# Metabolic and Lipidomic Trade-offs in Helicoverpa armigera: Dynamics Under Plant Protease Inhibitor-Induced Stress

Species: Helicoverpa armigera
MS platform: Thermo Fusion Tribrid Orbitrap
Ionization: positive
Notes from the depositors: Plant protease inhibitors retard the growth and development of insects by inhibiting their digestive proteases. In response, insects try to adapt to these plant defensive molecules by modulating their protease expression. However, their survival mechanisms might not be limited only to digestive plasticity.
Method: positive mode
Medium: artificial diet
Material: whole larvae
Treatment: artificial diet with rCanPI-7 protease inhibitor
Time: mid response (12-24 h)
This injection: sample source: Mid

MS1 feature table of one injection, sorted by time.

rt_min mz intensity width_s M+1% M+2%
16.53 879.742 2.9e5 98 72 -
16.53 1066.952 2.0e5 15 79 26
16.53 903.741 1.9e5 81 61 -
16.53 905.758 1.9e5 98 - -
16.53 877.726 1.7e5 79 - -
16.53 1059.930 7.5e4 15 55 -
16.53 674.775 5.7e4 88 - -
16.53 925.798 5.5e4 56 - -
16.53 927.814 5.4e4 68 - -
16.53 682.487 4.9e4 116 - -
16.56 1054.975 2.0e5 18 71 -
16.56 1051.001 4.4e4 11 94 -
16.59 1071.907 5.2e4 15 - -
16.62 995.898 9.7e5 13 74 26
16.62 872.711 8.3e5 50 56 19
16.62 663.454 5.6e5 138 - -
16.62 1195.125 5.6e4 11 72 -
16.62 672.778 5.5e4 72 - -
16.62 865.879 4.9e4 11 - -
16.62 1095.006 4.6e4 17 106 -
16.62 894.692 4.4e4 44 - -
16.65 1021.914 6.6e5 17 72 -
16.65 1011.873 1.1e5 13 74 23
16.65 1037.889 5.1e4 15 68 -
16.68 1042.974 8.3e5 13 75 -
16.68 1047.930 2.4e5 15 69 -
16.71 1068.990 2.7e5 15 87 -
16.71 1073.945 6.0e4 17 - -
16.74 537.536 1.4e5 105 - -
16.78 593.598 5.8e4 114 - -
16.78 604.790 4.8e4 88 - -
16.78 1012.715 4.1e4 86 - -
16.81 1004.959 4.7e5 17 70 31
16.81 890.891 2.6e5 13 64 26
16.81 1087.961 7.2e4 17 87 -
16.84 1030.974 3.2e5 18 76 -
16.84 1056.990 2.4e5 17 81 -
16.84 1083.006 2.1e5 13 80 -
16.87 1009.914 1.4e5 17 68 28
16.87 1035.930 9.3e4 17 69 -
16.87 1061.945 8.3e4 18 53 -
16.87 846.696 6.2e4 48 - -
16.90 1097.022 1.9e5 26 90 -
16.90 1101.977 5.8e4 28 86 -
16.96 750.794 1.3e5 85 - -
16.96 437.875 4.4e4 90 - -
16.99 614.819 1.3e5 90 - -
16.99 901.726 7.6e4 100 - -
16.99 742.762 5.7e4 86 - -
16.99 876.741 5.0e4 81 - -
16.99 740.765 5.0e4 92 - -
17.02 1018.974 9.3e5 15 68 24
17.02 1044.990 5.1e5 17 70 31
17.02 1023.930 2.5e5 15 62 26
17.02 1049.946 1.7e5 17 68 26
17.02 707.492 1.6e5 79 43 -
17.02 898.727 1.4e5 51 - -
17.05 1071.006 2.5e5 15 73 -
17.05 265.180 4.3e4 107 - -
17.08 1075.961 6.5e4 18 69 -
17.11 517.437 6.4e4 109 - -
17.11 538.539 5.9e4 107 - -
17.11 342.869 4.1e4 94 - -
17.14 899.730 8.8e4 48 34 -
17.14 480.841 6.5e4 98 - -
17.14 573.850 4.2e4 85 - -
17.17 1059.006 4.0e5 17 64 29
17.17 1085.022 2.4e5 15 83 34
17.17 565.567 1.6e5 120 - -
17.17 478.844 9.6e4 92 - -
17.17 1089.977 9.3e4 15 71 28
17.17 810.750 4.7e4 88 - -
17.20 1111.037 2.8e5 13 74 28
17.20 1032.990 1.4e5 17 75 22
17.20 1063.961 1.0e5 17 68 32
17.24 447.904 7.8e4 88 - -
17.24 1115.993 6.7e4 13 77 -
17.24 433.256 4.4e4 85 - -
17.27 1066.953 2.3e5 15 77 34
17.27 685.436 1.3e5 74 - -
17.27 410.856 1.3e5 96 - -
17.27 412.853 8.0e4 94 - -
17.27 566.570 7.4e4 111 - -
17.27 1071.909 5.5e4 24 68 -
17.27 946.725 4.5e4 88 - -
17.27 469.329 4.5e4 79 - -
17.27 1077.977 4.4e4 27 69 -
17.27 808.754 4.4e4 75 - -
17.27 641.838 4.1e4 105 - -
17.30 406.329 3.2e5 86 - -
17.30 1099.037 1.6e5 28 82 41
17.30 413.266 1.4e5 83 - -
17.30 682.806 1.3e5 94 - -
17.30 1125.053 8.9e4 17 78 36
17.30 752.791 8.3e4 83 - -
17.30 548.828 7.6e4 75 - -
17.30 1103.992 5.0e4 29 80 -
17.30 1131.012 4.3e4 11 - -
17.30 790.801 4.2e4 33 - -
17.33 546.831 1.2e5 96 - -
